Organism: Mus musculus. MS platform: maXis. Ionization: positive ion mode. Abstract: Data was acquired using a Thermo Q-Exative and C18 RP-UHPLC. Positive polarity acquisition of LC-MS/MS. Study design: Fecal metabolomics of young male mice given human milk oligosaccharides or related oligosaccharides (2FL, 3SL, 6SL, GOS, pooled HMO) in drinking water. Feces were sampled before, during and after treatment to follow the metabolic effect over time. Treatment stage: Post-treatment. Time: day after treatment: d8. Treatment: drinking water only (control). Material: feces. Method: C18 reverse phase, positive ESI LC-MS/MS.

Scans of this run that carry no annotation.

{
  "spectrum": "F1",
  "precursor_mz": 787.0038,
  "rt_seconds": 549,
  "ms2": [[117.0914,9],[134.0886,2],[175.1333,5],[186.1215,3],[248.1056,2],[313.1875,3],[331.1598,4],[345.1374,2],[361.2106,5],[389.2051,6],[389.2437,4],[447.2432,3],[447.2882,3],[447.3347,2],[505.2989,2],[507.3346,3],[535.3374,2],[563.3714,3],[564.3613,3],[593.3825,3],[609.4439,2],[622.3763,2],[623.0888,3],[679.4536,2],[719.9646,2],[728.4769,2],[737.4760,3],[742.8048,3],[757.4957,7],[757.9948,4],[758.5021,4],[767.4890,2],[778.6263,2],[783.4864,2],[785.4773,5],[787.0044,100]]
}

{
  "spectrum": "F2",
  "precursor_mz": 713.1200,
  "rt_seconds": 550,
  "ms2": [[87.0594,3],[89.0605,2],[115.0734,3],[117.0904,3],[133.0893,2],[146.0901,3],[175.1315,2],[195.1167,2],[197.1117,2],[347.2043,2],[377.2093,2],[389.2436,3],[393.1985,2],[435.2433,2],[447.2812,4],[505.3194,3],[509.2739,2],[519.3198,3],[547.3370,2],[566.3553,2],[597.3498,2],[609.3727,2],[653.4002,3],[664.4200,2],[664.7760,2],[695.4362,2],[697.4196,3],[710.0919,3],[710.4410,3],[711.4362,6],[713.1181,100]]
}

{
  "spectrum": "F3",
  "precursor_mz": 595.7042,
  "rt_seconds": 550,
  "ms2": [[79.0648,6],[89.0629,5],[101.0601,6],[117.0896,10],[129.0270,5],[133.0874,5],[235.1123,5],[272.1586,6],[274.1562,5],[281.1919,5],[289.1182,12],[347.1635,10],[351.7315,7],[371.2326,9],[387.2282,5],[388.7179,5],[389.2446,11],[417.2320,8],[447.2893,8],[453.2712,8],[461.3272,5],[474.7753,6],[476.7525,6],[478.2990,5],[505.3188,12],[554.8708,6],[563.3706,6],[564.3654,6],[571.3679,8],[576.3660,7],[577.0546,5],[586.5245,6],[591.5276,6],[595.7040,100]]
}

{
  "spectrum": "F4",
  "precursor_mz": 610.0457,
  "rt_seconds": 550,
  "ms2": [[117.0914,12],[175.1306,14],[177.1172,13],[221.1356,14],[329.2318,12],[331.2009,10],[362.2515,10],[363.1932,17],[373.2279,12],[379.2313,12],[389.2009,13],[389.2461,12],[421.2355,14],[425.2439,13],[439.2680,15],[447.2737,13],[448.4343,10],[468.7994,11],[504.3251,16],[505.3268,14],[512.3083,18],[517.9287,12],[541.3162,14],[549.3476,11],[555.8453,13],[563.3631,15],[591.3757,10],[593.3716,10],[599.3702,13],[610.0445,100]]
}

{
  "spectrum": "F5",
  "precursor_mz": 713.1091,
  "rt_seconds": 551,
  "ms2": [[87.0417,3],[89.0593,3],[99.0802,3],[103.0346,3],[115.0733,3],[117.0874,4],[133.0830,5],[157.1169,3],[175.1302,4],[177.1086,3],[184.8884,4],[360.1955,3],[377.2040,4],[381.2210,3],[382.2079,3],[388.2228,3],[389.2347,3],[391.2197,3],[445.2564,6],[454.2824,3],[535.3195,4],[542.2997,3],[564.3350,3],[581.3363,3],[653.4073,4],[654.7448,3],[658.0731,3],[669.3793,3],[679.4213,3],[681.4153,3],[709.4528,3],[710.0979,5],[710.2056,3],[710.4269,3],[711.4132,6],[713.1096,100]]
}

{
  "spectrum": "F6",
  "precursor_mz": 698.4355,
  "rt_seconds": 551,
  "ms2": [[89.0583,3],[99.0802,3],[117.0909,6],[157.0980,2],[173.0919,3],[175.1294,3],[177.1106,3],[197.1080,4],[313.1846,3],[330.1878,3],[333.1785,3],[363.1823,3],[374.2089,3],[387.2221,4],[388.2272,3],[391.2115,3],[403.2353,2],[463.2773,4],[476.2761,3],[483.2898,4],[498.2789,3],[609.3721,3],[636.8770,2],[638.7527,2],[639.0812,2],[639.4000,3],[649.3945,5],[651.3839,2],[673.7498,2],[683.3962,4],[695.4140,3],[698.4328,100]]
}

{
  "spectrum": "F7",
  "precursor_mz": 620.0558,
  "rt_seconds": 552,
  "ms2": [[89.0611,4],[117.0899,8],[175.1289,5],[313.1925,3],[331.1983,5],[349.1731,4],[351.9544,4],[361.2113,4],[363.1827,3],[367.2117,3],[390.2401,4],[421.2266,5],[446.2654,4],[455.9730,5],[475.9775,4],[479.2677,3],[483.7925,3],[505.3168,6],[539.9888,9],[540.3367,4],[563.3513,4],[570.3463,4],[595.3364,3],[598.8776,4],[617.3949,4],[620.0523,100]]
}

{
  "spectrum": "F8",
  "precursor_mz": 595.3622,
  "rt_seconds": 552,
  "ms2": [[79.0532,12],[103.0388,13],[108.0879,22],[133.0811,24],[175.1296,16],[233.1696,18],[234.1698,11],[347.1622,19],[349.1699,13],[389.2368,18],[398.8995,12],[403.8938,12],[405.2313,13],[410.2347,11],[418.2334,11],[432.2484,21],[433.2645,14],[447.2765,17],[456.9003,11],[461.2779,17],[463.2321,12],[468.2825,15],[469.2716,16],[475.2859,14],[494.2844,11],[504.8277,11],[505.3205,11],[521.2634,14],[527.3067,12],[533.3082,14],[544.5359,11],[561.3345,11],[562.3768,12],[565.2925,13],[583.7572,11],[595.3607,100]]
}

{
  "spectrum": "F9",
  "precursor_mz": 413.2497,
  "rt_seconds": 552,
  "ms2": [[90.9774,9],[105.0678,8],[119.0891,17],[167.0260,10],[174.0424,8],[174.9983,7],[179.1593,9],[180.9491,7],[184.8770,9],[189.0112,26],[191.0826,12],[209.1174,8],[217.0766,10],[240.2638,9],[271.2097,7],[300.3460,8],[301.1314,44],[302.1316,14],[303.1380,7],[303.1880,7],[307.1120,7],[309.2022,10],[320.8486,7],[333.0041,11],[343.1955,8],[344.2154,7],[351.1654,8],[351.2399,7],[353.1612,10],[353.2438,7],[358.8022,7],[387.2507,7],[410.4555,18],[411.3398,7],[411.4510,8],[413.2492,100]]
}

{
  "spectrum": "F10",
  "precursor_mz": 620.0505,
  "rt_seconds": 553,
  "ms2": [[99.0835,6],[115.0755,4],[117.0877,6],[175.1276,7],[242.8354,3],[343.2088,3],[349.1643,4],[350.2085,3],[361.1628,3],[367.2003,3],[373.2288,4],[389.2318,6],[393.9515,3],[415.9560,3],[421.2270,3],[447.2788,6],[464.2605,3],[483.3068,4],[512.3017,5],[539.9843,9],[540.8135,4],[541.7246,3],[563.3569,4],[580.3336,3],[595.3296,4],[600.6932,4],[614.5170,3],[620.0477,100]]
}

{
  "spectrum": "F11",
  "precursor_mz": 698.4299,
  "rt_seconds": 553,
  "ms2": [[115.0714,2],[122.0647,2],[133.0827,4],[166.0850,2],[177.1058,2],[191.1212,2],[331.2004,2],[345.1824,2],[377.2014,2],[389.2318,2],[405.2299,2],[431.2569,2],[432.2323,2],[439.2538,3],[447.2789,2],[462.7440,2],[479.2797,2],[481.2490,2],[497.2992,2],[505.3171,3],[534.3088,2],[535.3228,2],[555.8439,2],[556.3282,2],[626.3560,2],[667.3993,2],[671.3929,3],[680.4368,2],[695.4210,2],[696.7331,3],[696.8628,2],[698.4280,100]]
}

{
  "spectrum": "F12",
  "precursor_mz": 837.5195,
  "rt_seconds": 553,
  "ms2": [[97.0657,1],[103.0361,1],[108.0815,1],[117.0883,5],[157.1164,2],[175.1271,3],[206.1324,2],[233.1677,2],[331.1933,1],[360.1854,1],[372.2303,2],[375.1827,3],[389.2389,1],[409.7609,1],[438.7585,1],[467.2816,2],[491.2590,3],[505.3123,4],[525.8319,2],[550.3012,1],[563.3635,2],[607.3461,2],[665.3846,3],[781.4849,2],[790.8077,2],[791.4904,4],[792.1637,2],[795.5391,1],[796.5197,2],[801.5057,1],[808.5217,2],[809.0112,1],[820.8135,2],[835.1630,3],[837.5213,100]]
}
